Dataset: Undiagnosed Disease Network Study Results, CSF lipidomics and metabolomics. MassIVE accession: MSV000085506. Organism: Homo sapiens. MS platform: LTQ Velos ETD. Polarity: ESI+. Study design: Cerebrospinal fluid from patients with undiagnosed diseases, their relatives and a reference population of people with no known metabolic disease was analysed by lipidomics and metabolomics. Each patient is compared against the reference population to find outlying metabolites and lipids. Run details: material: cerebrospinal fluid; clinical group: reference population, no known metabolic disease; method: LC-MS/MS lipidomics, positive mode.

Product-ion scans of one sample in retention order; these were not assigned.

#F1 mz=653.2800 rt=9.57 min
Mz = [329.0981, 385.1606, 409.0646, 541.1586, 597.2216, 653.2835];
intensity = [88, 37, 71, 354, 999, 729];

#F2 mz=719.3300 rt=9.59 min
Mz = [189.0318, 241.0635, 245.0947, 363.1137, 419.1761, 663.2630, 719.3255];
intensity = [28, 62, 100, 43, 999, 28, 101];

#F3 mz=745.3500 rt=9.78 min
Mz = [96.9547, 102.0566, 118.0222, 133.0860, 134.0893, 169.1201, 173.8657, 177.1125, 189.0832, 214.0045, 253.0140, 259.3207, 387.1534, 574.3295, 575.1767, 631.2370, 632.2343, 687.2996, 688.3036, 745.3477];
intensity = [24, 26, 26, 149, 41, 31, 25, 38, 27, 28, 26, 30, 94, 33, 93, 619, 84, 999, 129, 263];

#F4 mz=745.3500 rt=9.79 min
Mz = [687.3654, 727.5921, 728.7391];
intensity = [999, 265, 191];

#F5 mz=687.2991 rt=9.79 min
Mz = [147.1177, 198.9932, 239.0480, 245.0952, 275.0250, 331.0877, 332.0912, 387.1509, 388.1543, 519.1130, 520.1158, 575.1759, 576.1791, 631.2385, 632.2428, 687.3019];
intensity = [34, 355, 45, 30, 32, 387, 45, 901, 125, 215, 34, 953, 184, 999, 235, 188];

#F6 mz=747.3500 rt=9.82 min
Mz = [687.3524, 688.3615, 689.3401, 729.5381, 739.0304];
intensity = [267, 632, 999, 44, 48];

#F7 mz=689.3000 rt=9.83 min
Mz = [147.1173, 198.9929, 200.9898, 239.0475, 331.0871, 332.0905, 333.0845, 387.1503, 388.1537, 389.1476, 520.1151, 521.1096, 575.1753, 576.1783, 577.1724, 631.2347, 632.2410, 633.2355, 689.2993];
intensity = [22, 82, 159, 32, 62, 54, 202, 127, 177, 587, 46, 135, 64, 236, 725, 39, 323, 999, 233];

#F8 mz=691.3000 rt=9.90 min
Mz = [147.1173, 200.9898, 201.9932, 333.0845, 334.0880, 335.0901, 388.1538, 389.1478, 390.1510, 391.1537, 521.1100, 522.1132, 523.1149, 577.1727, 578.1757, 579.1787, 633.2354, 634.2390, 635.2412, 691.3049];
intensity = [21, 225, 50, 163, 164, 31, 29, 381, 506, 130, 60, 134, 50, 224, 755, 308, 138, 999, 477, 132];

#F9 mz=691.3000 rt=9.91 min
Mz = [578.2256, 634.1769, 635.0937];
intensity = [33, 999, 242];

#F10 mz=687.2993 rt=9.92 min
Mz = [198.9928, 239.0476, 331.0871, 387.1502, 519.1119, 575.1747, 631.2374, 687.3004];
intensity = [186, 24, 223, 653, 153, 763, 999, 235];

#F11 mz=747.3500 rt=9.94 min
Mz = [503.4729, 687.3855, 688.3596, 689.3990];
intensity = [21, 252, 539, 999];

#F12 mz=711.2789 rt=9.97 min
Mz = [561.4677];
intensity = [999];

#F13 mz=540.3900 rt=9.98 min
Mz = [104.1072, 105.1105, 184.0740, 185.0775, 186.0783, 522.3833, 540.3946];
intensity = [373, 119, 999, 342, 246, 104, 250];

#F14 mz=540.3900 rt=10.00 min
Mz = [184.0655, 185.0356, 186.0708, 520.4084, 521.4219, 522.4057, 523.3855];
intensity = [160, 59, 42, 32, 129, 999, 98];

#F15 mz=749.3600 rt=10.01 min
Mz = [477.1760, 521.1914, 535.0865, 561.5867, 599.2474, 599.9865, 617.1406, 619.2731, 633.4308, 635.4296, 651.2256, 660.6948, 664.2100, 669.1390, 673.5242, 675.3793, 688.4500, 689.3204, 690.3007, 691.3836, 704.8979, 713.3542, 714.4645, 715.4866, 730.3654, 731.3938, 734.2574, 740.2570];
intensity = [44, 42, 28, 37, 36, 37, 55, 58, 30, 31, 32, 29, 52, 30, 39, 33, 32, 516, 999, 434, 46, 48, 32, 39, 45, 296, 32, 115];

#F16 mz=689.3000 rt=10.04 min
Mz = [147.1170, 198.9929, 200.9898, 239.0471, 331.0872, 332.0905, 333.0844, 387.1505, 388.1536, 389.1476, 520.1160, 521.1094, 575.1756, 576.1783, 577.1724, 631.2379, 632.2413, 633.2358, 689.2993];
intensity = [22, 75, 162, 30, 51, 44, 221, 116, 151, 579, 31, 138, 48, 204, 762, 31, 269, 999, 234];

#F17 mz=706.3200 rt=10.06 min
Mz = [621.4679, 689.3400, 691.0117];
intensity = [32, 999, 21];

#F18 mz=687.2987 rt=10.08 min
Mz = [198.9929, 213.0088, 239.0476, 331.0871, 387.1503, 519.1116, 575.1746, 631.2372, 687.2999];
intensity = [184, 44, 21, 216, 628, 140, 801, 999, 223];

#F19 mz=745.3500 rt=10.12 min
Mz = [357.3769, 367.1369, 513.4026, 543.3738, 599.3786, 613.5996, 615.4686, 629.3798, 657.4860, 659.0938, 660.2737, 661.2279, 668.5112, 677.2014, 683.4708, 684.8300, 685.5191, 686.2908, 687.3138, 700.2999, 701.3294, 706.5038, 709.1382, 713.5040, 719.5176, 726.8649, 727.6412, 728.6104];
intensity = [42, 49, 57, 46, 43, 44, 121, 49, 58, 53, 69, 44, 46, 63, 60, 128, 217, 71, 999, 60, 63, 83, 58, 46, 62, 285, 979, 404];

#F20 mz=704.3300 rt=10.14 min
Mz = [184.0718, 383.3962, 471.8278, 503.2899, 504.3439, 554.2360, 568.9982, 596.5574, 601.7454, 609.4825, 615.6221, 619.2207, 629.5524, 630.2697, 631.4001, 642.3727, 644.4520, 645.3908, 646.4313, 651.1810, 660.3682, 668.3441, 685.6888, 686.7477, 687.3831, 692.3777, 695.2849, 696.1588];
intensity = [113, 27, 26, 37, 35, 30, 55, 30, 38, 31, 43, 91, 33, 25, 34, 30, 82, 88, 76, 42, 43, 43, 57, 271, 999, 30, 899, 262];

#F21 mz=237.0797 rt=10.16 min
Mz = [125.1508, 138.1847, 141.1290, 161.1569, 167.2169, 177.1738, 179.2264, 180.2013, 181.1867, 191.1978, 193.2279, 195.2334, 201.1290, 209.1795, 219.1779, 220.2695];
intensity = [23, 102, 29, 28, 20, 150, 215, 24, 36, 101, 31, 65, 82, 36, 999, 86];

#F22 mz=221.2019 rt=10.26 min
Mz = [80.8973, 113.1478, 121.1580, 123.1485, 133.0866, 137.0943, 147.1541, 155.0226, 161.1899, 163.1723, 165.0779, 175.2151, 177.1455, 179.2089, 193.1506, 203.1315, 204.1376];
intensity = [37, 115, 64, 81, 99, 106, 76, 28, 149, 269, 74, 386, 35, 214, 250, 999, 90];

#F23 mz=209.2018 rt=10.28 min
Mz = [113.1421, 123.1347, 124.0402, 125.1146, 126.0652, 133.0625, 135.1511, 139.1656, 149.1268, 151.1823, 153.1825, 163.2027, 166.1321, 167.0750, 181.1321, 191.1127];
intensity = [39, 44, 44, 36, 20, 21, 43, 119, 321, 86, 106, 101, 36, 363, 85, 999];

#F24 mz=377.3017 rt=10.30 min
Mz = [123.1254, 125.0174, 127.1007, 132.0472, 169.1672, 195.1810, 221.2509, 223.1138, 235.2869, 247.2465, 261.1534, 263.0105, 265.2049, 273.3229, 277.2959, 279.3030, 289.0491, 293.1691, 301.2753, 317.1238, 318.0809, 319.1295, 321.2383, 333.1396, 341.2014, 342.3035, 359.2711, 360.2699];
intensity = [75, 61, 61, 105, 50, 179, 52, 79, 89, 63, 55, 52, 112, 59, 80, 53, 134, 55, 63, 251, 70, 203, 77, 147, 146, 97, 999, 174];

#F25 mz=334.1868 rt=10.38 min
Mz = [97.0775, 99.1287, 100.9818, 109.1153, 111.1004, 113.1025, 115.0486, 123.0432, 149.0285, 151.1219, 157.1485, 167.1301, 169.0751, 171.1942, 210.2215, 212.2581, 224.1891, 226.1356, 236.2194, 238.2330, 250.1464, 252.2685, 257.1371, 264.3219, 278.1956, 299.1287, 316.3280, 317.2686];
intensity = [143, 59, 79, 100, 59, 103, 108, 97, 97, 43, 46, 43, 105, 135, 57, 58, 65, 53, 43, 76, 84, 56, 56, 54, 66, 319, 117, 999];

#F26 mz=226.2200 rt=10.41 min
Mz = [69.0266, 86.0881, 122.1127, 123.0751, 124.1263, 126.1601, 127.0673, 128.1286, 138.0622, 141.0898, 143.1140, 152.1922, 154.1978, 155.1577, 157.0514, 166.0266, 167.1696, 168.1957, 169.1468, 176.0799, 180.1273, 184.2207, 185.1063, 208.2206];
intensity = [48, 841, 38, 181, 68, 23, 32, 57, 56, 507, 20, 84, 34, 74, 28, 861, 999, 157, 109, 35, 126, 32, 22, 531];

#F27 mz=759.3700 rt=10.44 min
Mz = [120.9662, 147.0614, 201.9871, 219.1756, 234.2094, 320.7095, 357.7911, 374.2097, 375.2128, 385.2740, 386.2756, 387.1492, 407.2561, 408.2632, 505.2328, 506.2399, 517.1948, 527.1570, 534.5429, 561.1558, 579.2118, 589.1923, 617.2197, 635.2725, 645.2518, 649.3683, 701.3152, 739.9960];
intensity = [113, 52, 55, 140, 54, 47, 52, 195, 66, 123, 80, 99, 167, 96, 189, 172, 55, 48, 49, 92, 92, 100, 91, 78, 568, 48, 999, 59];

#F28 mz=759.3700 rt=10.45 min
Mz = [374.2817, 505.2941, 506.2560, 629.5117, 665.6581, 683.6950, 691.4147, 699.3796, 701.3943, 702.3153, 703.3832, 720.9694, 741.5251];
intensity = [67, 147, 67, 21, 24, 31, 25, 68, 999, 26, 36, 29, 49];

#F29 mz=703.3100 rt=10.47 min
Mz = [198.9929, 200.9897, 309.2113, 331.0870, 332.0905, 333.0842, 387.1501, 388.1537, 389.1474, 505.0960, 506.0985, 507.0933, 535.1252, 561.1588, 562.1621, 563.1566, 589.1904, 590.1931, 591.1880, 617.2209, 618.2245, 619.2193, 645.2527, 646.2554, 647.2513, 674.2879, 675.2836, 703.3138];
intensity = [117, 175, 101, 87, 79, 209, 215, 282, 660, 35, 59, 142, 78, 131, 356, 805, 74, 230, 562, 40, 254, 536, 62, 440, 999, 44, 107, 349];

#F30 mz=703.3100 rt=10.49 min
Mz = [389.1865, 591.2440, 645.3389, 646.4030, 647.3222, 675.3491];
intensity = [27, 38, 40, 288, 999, 25];

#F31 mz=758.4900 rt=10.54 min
Mz = [120.9660, 133.9438, 183.0207, 184.0727, 202.1703, 219.1731, 264.1771, 283.2611, 338.7442, 357.1474, 374.2097, 385.2764, 407.2569, 443.8969, 505.2343, 527.9714, 581.0590, 641.8744, 699.9199];
intensity = [462, 105, 99, 175, 100, 169, 115, 199, 93, 149, 872, 374, 657, 118, 934, 133, 116, 114, 999];

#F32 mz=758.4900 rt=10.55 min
Mz = [219.1814, 281.1166, 374.1499, 429.2292, 438.3035, 439.1428, 503.1237, 505.1996, 570.2087, 585.7474, 663.7169, 681.3917, 682.4828, 689.9077, 698.6417, 699.9299, 700.9866, 702.4325, 713.2833, 715.0346, 715.9312, 720.3613, 721.3665, 722.5004, 723.5056, 732.8231, 740.3311, 741.3868];
intensity = [45, 87, 284, 46, 32, 31, 112, 999, 39, 41, 37, 50, 32, 46, 377, 671, 284, 48, 32, 36, 34, 48, 43, 36, 65, 32, 236, 178];

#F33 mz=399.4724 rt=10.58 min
Mz = [100.0984, 101.0953, 115.0728, 123.0417, 129.0818, 143.0108, 146.0929, 147.0967, 179.8113, 181.0839, 183.0629, 195.1008, 199.0736, 209.0789, 211.0936, 213.0554, 214.0581, 266.2810, 267.1204, 283.7216, 311.1459, 311.3783, 358.7975, 381.1547];
intensity = [188, 92, 496, 113, 84, 141, 723, 231, 97, 149, 188, 110, 649, 156, 197, 999, 149, 86, 348, 86, 82, 78, 75, 98];

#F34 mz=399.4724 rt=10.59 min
Mz = [115.0734, 123.0530, 195.1266, 199.1710, 211.0991, 233.2328, 239.0281, 255.2964, 267.0789, 269.1291, 273.1895, 281.2549, 283.1494, 295.1631, 299.1748, 300.1968, 311.1000, 325.1832, 337.3405, 339.1489, 341.3366, 343.0963, 353.2943, 359.4193, 363.3001, 376.4474, 381.2393, 382.2550];
intensity = [37, 32, 41, 149, 30, 29, 41, 109, 84, 57, 30, 35, 30, 29, 999, 30, 113, 57, 35, 139, 49, 48, 74, 36, 63, 213, 439, 88];

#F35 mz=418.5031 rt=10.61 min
Mz = [98.9755, 117.0771, 357.4419, 358.3753, 376.4570, 377.4604];
intensity = [22, 22, 76, 23, 999, 277];

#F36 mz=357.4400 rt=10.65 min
Mz = [137.1255, 138.9618, 141.1437, 153.1922, 169.1722, 183.2359, 197.2135, 199.1954, 203.1364, 209.1049, 225.2075, 227.1067, 239.2505, 251.3064, 253.1828, 263.2444, 266.1796, 267.2315, 269.2188, 279.1609, 283.2412, 297.2254, 299.1738, 311.1229, 321.2130, 329.1519, 339.1660, 340.2976];
intensity = [131, 72, 102, 59, 95, 70, 76, 110, 80, 98, 214, 65, 140, 102, 62, 60, 87, 63, 289, 59, 209, 204, 124, 263, 225, 99, 999, 171];

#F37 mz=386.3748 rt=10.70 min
Mz = [94.1127, 123.0936, 131.0022, 139.0681, 170.9944, 182.0929, 190.2407, 211.2446, 219.1584, 225.2703, 255.2153, 256.2118, 268.1312, 283.1267, 297.1041, 298.1283, 307.1971, 312.2135, 324.1042, 326.3551, 329.2628, 331.0969, 333.2732, 341.2436, 351.2588, 358.2591, 368.1782, 369.2377];
intensity = [38, 89, 50, 36, 57, 40, 39, 57, 55, 35, 122, 63, 82, 46, 37, 73, 46, 79, 38, 71, 71, 142, 44, 39, 100, 48, 456, 999];

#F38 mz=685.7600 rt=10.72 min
Mz = [366.2692, 367.2724, 685.7606];
intensity = [374, 23, 999];

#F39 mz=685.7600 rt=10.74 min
Mz = [358.3788, 366.2866, 367.2484, 653.6741, 667.7459];
intensity = [53, 999, 134, 52, 92];

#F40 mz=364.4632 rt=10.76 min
Mz = [99.0446, 123.1400, 155.1373, 169.1060, 277.2440, 303.2895, 304.1582, 305.2594, 307.2249, 319.2041, 320.1939, 323.3065, 329.2872, 346.1669, 347.2222];
intensity = [37, 34, 999, 26, 54, 28, 28, 87, 40, 30, 26, 63, 44, 152, 266];

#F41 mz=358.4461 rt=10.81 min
Mz = [113.1298, 137.0189, 139.0901, 197.0699, 211.2178, 223.2322, 227.1642, 253.3064, 255.1226, 269.1908, 271.2106, 281.2189, 283.2179, 284.0862, 285.2792, 298.2195, 299.1289, 301.2863, 313.3098, 316.2559, 322.2544, 323.1519, 323.8735, 327.2434, 340.2026, 341.1783, 342.1877, 342.8606];
intensity = [37, 45, 42, 59, 56, 53, 75, 40, 45, 187, 77, 40, 67, 50, 57, 101, 96, 57, 54, 51, 99, 160, 39, 50, 336, 999, 69, 40];

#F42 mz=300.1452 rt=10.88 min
Mz = [241.1244, 254.2143, 258.1461, 264.2660, 268.2571, 282.1893, 283.2484];
intensity = [42, 130, 46, 76, 50, 308, 999];

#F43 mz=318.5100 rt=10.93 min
Mz = [95.1204];
intensity = [999];

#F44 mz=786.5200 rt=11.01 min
Mz = [311.2116, 350.1296, 418.4387, 467.2279, 502.2169, 509.1985, 568.3763, 571.2922, 578.4208, 614.3366, 636.8878, 656.4357, 701.2351, 702.2255, 704.3387, 705.1404, 713.0655, 726.3379, 727.2490, 728.5547, 741.3177, 742.3875, 743.3431, 748.1165, 754.7526, 767.4578, 768.5751, 769.5716];
intensity = [155, 141, 132, 131, 141, 125, 315, 141, 143, 149, 283, 132, 524, 179, 120, 128, 146, 419, 203, 468, 588, 425, 147, 165, 188, 257, 624, 999];

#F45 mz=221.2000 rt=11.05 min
Mz = [97.0681, 113.0507, 119.0141, 125.1528, 133.1559, 135.1035, 136.1581, 148.1055, 150.1045, 159.0760, 161.1121, 162.1652, 163.1992, 164.1413, 175.1662, 177.2297, 179.0746, 185.2066, 193.1946, 203.1371, 204.1863];
intensity = [56, 106, 34, 196, 65, 81, 94, 24, 45, 51, 190, 89, 169, 23, 254, 86, 196, 51, 182, 999, 123];

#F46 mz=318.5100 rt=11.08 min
Mz = [80.1120, 95.1191, 100.8507, 140.1622, 141.0580, 142.1839, 150.1372, 157.1924, 169.1884, 183.1792, 204.2498, 243.1892, 262.3275, 275.9048, 300.2484, 301.2380, 316.3308];
intensity = [88, 999, 56, 95, 81, 101, 104, 188, 65, 114, 60, 68, 63, 98, 76, 462, 104];

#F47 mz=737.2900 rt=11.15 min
Mz = [437.1059, 437.8197, 681.1968];
intensity = [999, 37, 497];

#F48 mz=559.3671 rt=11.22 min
Mz = [240.9513, 253.2765, 255.0237, 283.1148, 297.2827, 353.2434, 367.3124, 369.3159, 387.3757, 415.1581, 427.3340, 429.1863, 455.2435, 471.4866, 474.3360, 485.3364, 499.2761, 501.4416, 503.2719, 512.7347, 515.1883, 519.3089, 527.3665, 529.1556, 540.3780, 541.3995, 542.4099, 549.4468];
intensity = [78, 83, 106, 76, 103, 88, 106, 138, 104, 88, 92, 118, 96, 99, 123, 133, 321, 196, 210, 116, 243, 83, 72, 122, 144, 999, 292, 75];

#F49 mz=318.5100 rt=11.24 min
Mz = [97.0763, 98.9469, 110.0959, 111.1321, 114.9715, 127.0815, 157.1219, 159.2096, 164.1793, 201.0300, 203.1209, 206.1835, 215.0327, 233.1985, 234.0663, 236.7342, 238.3004, 243.1022, 267.3239, 275.1068, 283.1883, 286.2608, 300.9530];
intensity = [198, 303, 164, 901, 71, 790, 363, 240, 82, 65, 145, 136, 71, 118, 81, 179, 62, 113, 82, 120, 127, 62, 999];

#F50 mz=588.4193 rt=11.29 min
Mz = [197.0760, 326.2889, 386.2848, 399.1247, 425.4976, 443.3424, 458.3204, 472.8136, 499.6820, 500.4581, 501.4164, 503.1281, 511.2314, 512.4437, 525.3458, 527.4868, 528.2653, 529.1868, 530.3004, 531.1556, 544.3052, 545.2286, 551.4664, 552.4766, 553.3066, 569.5461, 570.7014, 571.4978];
intensity = [133, 101, 133, 106, 179, 103, 189, 104, 102, 134, 339, 349, 283, 225, 144, 155, 348, 373, 229, 109, 112, 157, 126, 112, 699, 453, 999, 922];

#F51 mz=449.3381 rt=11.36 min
Mz = [137.1323, 142.1583, 207.1073, 290.1361, 291.1477, 307.3286, 309.2548, 319.1087, 337.2558, 361.1966, 363.9778, 372.3407, 375.2477, 377.1490, 387.2740, 389.2423, 390.2035, 391.3152, 393.0472, 403.3449, 405.0845, 406.1986, 413.3178, 417.3192, 421.3420, 431.2865, 432.1834, 449.3344];
intensity = [26, 54, 36, 42, 101, 29, 37, 52, 65, 60, 38, 41, 38, 28, 44, 227, 46, 158, 46, 51, 66, 35, 35, 44, 30, 526, 118, 999];
